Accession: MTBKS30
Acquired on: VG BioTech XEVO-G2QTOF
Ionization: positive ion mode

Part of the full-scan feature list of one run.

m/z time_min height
333.096 2.21 1.9e2
171.988 2.21 1.5e2
128.950 2.22 4.0e2
308.092 2.22 1.8e2
147.062 2.22 1.6e2
206.046 2.22 1.7e2
184.987 2.22 1.7e2
426.031 2.22 1.5e2
154.994 2.22 1.4e2
291.086 2.22 1.6e2
337.089 2.23 1.9e2
84.044 2.23 1.5e2
308.085 2.23 1.3e2
138.054 2.23 3.7e2
188.127 2.23 1.2e2
251.140 2.23 2.0e2
112.017 2.25 1.5e2
132.053 2.26 1.9e2
103.054 2.27 4.1e2
121.064 2.27 2.1e2
361.140 2.27 1.8e2
138.094 2.27 1.7e2
190.087 2.28 3.6e2
202.951 2.28 3.4e2
158.070 2.29 3.4e2
107.046 2.29 1.5e2
517.158 2.29 1.3e2
171.995 2.29 1.3e2
237.084 2.30 2.4e2
169.970 2.30 1.4e2
127.071 2.31 2.2e2
307.077 2.31 1.4e2
127.075 2.31 3.0e2
415.109 2.31 2.0e2
165.056 2.32 1.3e2
158.003 2.32 2.3e2
136.113 2.33 2.4e2
154.992 2.33 1.8e2
169.978 2.34 2.9e2
371.102 2.34 1.3e2
113.963 2.34 1.5e2
308.094 2.34 1.3e2
355.101 2.34 1.2e2
110.019 2.35 2.8e2
171.991 2.35 2.4e2
111.983 2.35 1.3e2
195.060 2.35 1.2e2
156.966 2.36 1.2e2
219.132 2.36 3.0e2
127.078 2.36 1.4e2
384.118 2.37 2.7e2
186.953 2.38 2.8e2
384.111 2.38 1.7e2
182.986 2.38 2.4e2
246.142 2.38 1.4e2
141.960 2.38 3.4e2
186.956 2.38 3.0e2
113.061 2.38 2.5e2
141.957 2.39 1.9e2
112.019 2.39 1.3e2
279.140 2.39 2.8e2
385.116 2.39 2.1e2
154.988 2.39 2.4e2
279.131 2.39 2.3e2
188.960 2.39 1.5e2
331.080 2.40 4.0e2
710.195 2.42 1.6e2
116.073 2.42 1.5e2
299.140 2.42 3.2e2
251.138 2.42 3.1e2
116.069 2.43 1.4e2
148.059 2.43 1.4e2
707.178 2.43 1.3e2
198.600 2.44 2.0e2
221.600 2.44 1.8e2
481.212 2.44 1.8e2
157.132 2.44 1.8e2
749.163 2.44 1.4e2
374.069 2.44 1.3e2
762.113 2.45 2.3e2
233.147 2.45 2.0e2
129.016 2.45 1.8e2
747.141 2.45 3.7e2
158.079 2.45 2.7e2
139.039 2.45 2.6e2
481.193 2.45 2.0e2
706.168 2.45 1.9e2
291.086 2.45 1.4e2
736.155 2.46 3.2e2
689.179 2.46 3.0e2
396.124 2.46 2.6e2
283.166 2.46 2.6e2
516.232 2.46 2.2e2
708.188 2.46 1.5e2
354.093 2.47 3.6e2
689.170 2.47 3.1e2
181.049 2.47 2.7e2
327.100 2.47 2.6e2
353.081 2.47 2.3e2
371.093 2.47 1.9e2
370.092 2.47 1.9e2
323.063 2.47 1.7e2
245.081 2.47 1.6e2
559.103 2.47 1.2e2
398.140 2.47 1.2e2
660.172 2.48 3.9e2
327.114 2.48 3.7e2
129.055 2.48 2.7e2
179.036 2.48 2.5e2
396.138 2.48 2.3e2
356.114 2.48 2.1e2
135.046 2.48 2.0e2
382.059 2.48 1.8e2
723.177 2.48 1.6e2
130.051 2.48 1.5e2
748.140 2.48 1.4e2
319.082 2.48 1.4e2
157.050 2.49 3.5e2
281.102 2.49 3.0e2
111.046 2.49 1.8e2
175.066 2.49 1.5e2
179.032 2.50 4.0e2
705.187 2.50 3.5e2
393.053 2.50 2.4e2
763.112 2.50 1.9e2
391.046 2.50 1.7e2
235.142 2.51 4.0e2
153.052 2.51 1.2e2
516.109 2.52 2.1e2
295.065 2.52 1.4e2
707.192 2.53 3.7e2
709.176 2.53 2.5e2
171.991 2.53 1.9e2
153.092 2.53 1.3e2
689.161 2.53 1.9e2
186.952 2.53 1.9e2
708.174 2.53 1.5e2
374.083 2.53 1.4e2
169.083 2.53 1.2e2
147.029 2.54 1.5e2
381.057 2.54 1.2e2
130.964 2.54 3.1e2
182.985 2.54 2.6e2
660.162 2.54 2.3e2
130.049 2.54 1.3e2
111.984 2.54 1.3e2
122.096 2.54 2.5e2
387.199 2.54 2.2e2
339.166 2.55 1.2e2
105.072 2.57 1.7e2
171.993 2.57 1.6e2
184.992 2.57 1.3e2
128.948 2.58 3.4e2
335.117 2.58 2.8e2
113.962 2.58 1.5e2
115.075 2.58 1.4e2
113.059 2.58 2.2e2
708.187 2.58 1.6e2
105.068 2.58 1.5e2
335.110 2.58 3.6e2
342.206 2.58 3.0e2
113.964 2.58 1.4e2
139.039 2.59 2.2e2
135.101 2.59 2.1e2
168.069 2.59 1.6e2
308.091 2.59 1.4e2
762.114 2.59 1.3e2
186.957 2.59 2.7e2
382.209 2.59 1.6e2
516.133 2.59 1.4e2
199.985 2.59 1.4e2
202.952 2.60 3.9e2
182.984 2.60 2.5e2
110.020 2.60 3.3e2
171.991 2.60 2.2e2
154.990 2.60 2.0e2
710.200 2.60 1.8e2
707.163 2.60 1.3e2
158.003 2.61 2.0e2
747.166 2.61 1.6e2
515.116 2.61 3.2e2
382.061 2.61 1.2e2
447.116 2.61 2.1e2
130.049 2.61 1.9e2
112.019 2.61 1.5e2
128.951 2.61 3.0e2
138.054 2.62 1.5e2
660.180 2.62 1.5e2
182.988 2.63 1.5e2
184.987 2.63 1.4e2
217.543 2.64 2.1e2
391.043 2.64 4.0e2
193.069 2.64 3.4e2
229.153 2.64 2.5e2
450.048 2.64 2.3e2
157.049 2.64 1.9e2
374.078 2.64 1.9e2
354.107 2.64 1.8e2
129.054 2.64 1.6e2
154.990 2.64 1.4e2
395.072 2.64 1.3e2
747.136 2.65 2.2e2
763.098 2.65 2.0e2
325.083 2.66 3.1e2
762.126 2.66 3.0e2
307.087 2.66 1.9e2
148.057 2.66 1.6e2
551.127 2.67 3.7e2
1119.209 2.67 2.2e2
748.154 2.67 1.5e2
288.020 2.69 3.8e2
335.074 2.69 2.9e2
448.192 2.69 2.6e2
497.102 2.69 2.5e2
728.675 2.69 2.3e2
731.186 2.69 2.1e2
139.038 2.69 1.6e2
1470.301 2.69 1.4e2
761.084 2.69 1.3e2
707.185 2.73 3.4e2
447.108 2.73 3.3e2
354.082 2.74 2.4e2
747.159 2.75 2.9e2
377.080 2.75 1.8e2
689.167 2.75 1.3e2
151.038 2.75 1.3e2
692.205 2.76 3.0e2
186.955 2.77 3.3e2
498.009 2.77 2.1e2
166.086 2.77 1.5e2
127.074 2.77 1.4e2
273.058 2.77 1.3e2
199.986 2.78 1.4e2
189.079 2.79 2.5e2
162.055 2.80 4.0e2
146.057 2.80 2.8e2
186.959 2.80 1.6e2
182.984 2.81 2.3e2
517.145 2.81 1.4e2
110.020 2.81 3.7e2
130.966 2.81 3.5e2
356.112 2.81 2.6e2
692.172 2.81 1.4e2
209.092 2.81 1.3e2
128.950 2.82 3.8e2
341.072 2.82 1.8e2
202.952 2.82 2.0e2
158.002 2.82 1.7e2
281.107 2.82 1.6e2
111.020 2.83 3.0e2
327.109 2.83 2.6e2
141.958 2.83 2.5e2
171.990 2.83 1.8e2
393.055 2.84 2.9e2
137.059 2.84 1.6e2
341.086 2.84 4.1e2
135.042 2.84 1.9e2
705.166 2.84 1.4e2
353.089 2.85 2.9e2
111.984 2.85 1.3e2
273.059 2.85 1.3e2
147.929 2.87 1.3e2
345.117 2.87 1.2e2
202.950 2.88 2.8e2
186.956 2.89 2.4e2
190.085 2.89 1.5e2
146.059 2.90 2.9e2
689.162 2.90 1.4e2
320.156 2.90 1.6e2
447.111 2.91 2.5e2
169.981 2.91 1.6e2
518.139 2.92 1.6e2
705.176 2.92 1.2e2
515.118 2.92 3.7e2
747.154 2.92 1.8e2
710.183 2.92 1.7e2
611.161 2.93 2.6e2
707.185 2.93 2.0e2
776.199 2.93 1.6e2
811.171 2.93 2.3e2
776.234 2.93 2.1e2
509.206 2.93 1.7e2
628.166 2.93 1.6e2
167.110 2.94 1.5e2
710.222 2.95 1.5e2
141.092 2.95 1.2e2
279.138 2.96 2.8e2
169.977 2.96 2.6e2
447.105 2.96 1.5e2
130.047 2.97 1.4e2
262.112 2.97 1.4e2
115.076 2.97 1.3e2
154.990 2.97 1.8e2
165.089 2.98 2.2e2
202.950 2.98 1.8e2
165.093 2.98 2.1e2
111.019 2.99 3.4e2
186.958 2.99 1.3e2
171.994 2.99 3.3e2
169.980 2.99 3.0e2
355.099 2.99 2.8e2
691.170 2.99 1.8e2
190.957 2.99 1.3e2
180.102 2.99 1.6e2
182.990 3.00 1.3e2
517.125 3.00 1.3e2
171.990 3.00 2.4e2
515.124 3.00 2.0e2
139.039 3.00 1.4e2
339.103 3.02 3.8e2
325.072 3.02 3.5e2
130.963 3.02 3.1e2
130.157 3.02 2.7e2
158.002 3.02 1.3e2
141.955 3.03 1.4e2
181.049 3.06 2.1e2
199.985 3.06 1.4e2
356.104 3.07 3.3e2
141.959 3.07 1.9e2
175.149 3.08 3.5e2
167.105 3.08 1.7e2
583.121 3.09 1.2e2
186.957 3.10 3.6e2
354.092 3.10 2.4e2
365.069 3.11 3.6e2
357.111 3.11 1.8e2
149.928 3.11 1.4e2
173.132 3.11 1.3e2
365.054 3.12 2.7e2
128.951 3.12 2.5e2
965.254 3.12 2.5e2
691.181 3.12 2.2e2
179.034 3.12 1.3e2
344.127 3.14 2.7e2
811.135 3.14 1.4e2
595.152 3.17 2.7e2
709.193 3.19 2.7e2
325.069 3.19 2.0e2
171.994 3.19 1.8e2
512.026 3.20 2.0e2
440.152 3.21 1.4e2
468.031 3.21 1.3e2
145.028 3.21 3.0e2
370.129 3.21 1.7e2
167.105 3.21 1.6e2
422.134 3.21 1.6e2
366.159 3.21 1.5e2
125.097 3.21 1.4e2
368.106 3.22 3.2e2
709.205 3.22 2.5e2
145.025 3.22 2.1e2
111.023 3.22 1.7e2
179.064 3.22 1.6e2
414.172 3.22 1.5e2
169.984 3.22 1.4e2
288.015 3.22 1.2e2
408.084 3.23 2.4e2
368.097 3.23 1.6e2
391.102 3.23 1.3e2
517.136 3.23 2.7e2
130.050 3.24 1.7e2
705.171 3.24 1.3e2
127.071 3.24 1.7e2
245.185 3.25 2.2e2
202.949 3.25 1.8e2
409.195 3.25 1.8e2
154.990 3.25 1.3e2
448.217 3.26 3.3e2
279.136 3.26 2.9e2
182.987 3.26 2.3e2
245.179 3.26 1.2e2
325.129 3.27 2.2e2
302.123 3.27 1.5e2
456.072 3.28 2.3e2
127.075 3.28 2.0e2
186.963 3.28 1.2e2
158.003 3.28 1.7e2
140.069 3.31 3.3e2
130.965 3.31 3.0e2
193.065 3.31 1.3e2
147.043 3.31 3.1e2
169.979 3.31 2.9e2
307.087 3.31 2.0e2
111.020 3.32 4.1e2
139.038 3.32 2.4e2
220.059 3.32 1.9e2
423.184 3.32 1.5e2
125.094 3.32 2.7e2
355.103 3.32 1.9e2
111.044 3.32 1.6e2
129.057 3.32 1.4e2
395.072 3.33 3.8e2
171.017 3.33 3.7e2
291.173 3.33 2.9e2
406.169 3.33 1.8e2
186.956 3.34 2.5e2
225.079 3.34 2.4e2
183.103 3.34 1.7e2
425.085 3.34 1.6e2
191.164 3.34 1.4e2
